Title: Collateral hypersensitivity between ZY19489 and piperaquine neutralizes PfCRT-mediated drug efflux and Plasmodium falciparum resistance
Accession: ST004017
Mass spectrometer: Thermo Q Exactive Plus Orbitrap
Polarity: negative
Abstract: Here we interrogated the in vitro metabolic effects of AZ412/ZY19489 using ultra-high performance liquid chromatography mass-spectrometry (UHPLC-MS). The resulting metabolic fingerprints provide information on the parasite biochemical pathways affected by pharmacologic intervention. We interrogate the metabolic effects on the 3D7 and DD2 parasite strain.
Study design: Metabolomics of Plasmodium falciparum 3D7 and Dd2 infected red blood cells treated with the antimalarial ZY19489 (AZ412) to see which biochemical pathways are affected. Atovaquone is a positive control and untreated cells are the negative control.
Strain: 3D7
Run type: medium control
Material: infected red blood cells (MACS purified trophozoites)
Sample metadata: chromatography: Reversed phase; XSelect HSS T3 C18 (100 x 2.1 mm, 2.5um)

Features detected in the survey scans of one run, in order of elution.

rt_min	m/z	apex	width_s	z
16.50	271.121	8.9e4	9	-
16.50	357.050	8.6e4	7	1
16.51	273.114	4.9e5	9	1
16.51	272.117	3.5e5	9	1
16.51	264.132	2.9e5	9	1
16.51	316.124	1.1e5	9	1
16.51	317.121	1.1e5	9	-
16.51	287.129	7.3e4	9	1
16.52	308.128	6.3e4	9	1
16.54	261.135	9.7e4	7	1
16.54	393.290	6.7e4	33	1
16.55	357.313	2.6e5	36	-
16.55	256.156	2.2e5	7	1
16.60	392.265	8.9e4	9	1
16.61	286.239	5.5e5	9	1
16.64	300.219	8.4e4	10	1
16.65	290.198	6.9e4	28	1
16.66	298.203	6.9e4	27	1
16.67	401.340	6.6e4	13	1
16.70	355.261	4.2e5	9	1
16.70	406.282	1.6e5	9	1
16.70	360.182	6.2e4	9	1
16.72	268.229	1.7e5	10	1
16.72	300.182	8.7e4	10	1
16.72	272.168	7.3e4	12	-
16.72	292.177	6.7e4	9	1
16.74	413.340	7.5e4	12	-
16.81	287.198	3.4e5	23	1
16.81	273.183	6.4e4	12	1
16.82	263.154	1.4e5	10	1
16.82	295.144	1.4e5	16	1
16.82	318.149	8.5e4	9	1
16.85	259.167	3.1e5	13	1
16.94	318.154	6.0e5	7	1
16.94	317.158	3.0e5	7	1
16.94	294.133	2.1e5	8	1
16.94	345.277	1.7e5	20	1
16.94	308.118	7.4e4	8	1
16.94	260.046	7.1e4	145	-
16.96	285.256	1.8e5	18	1
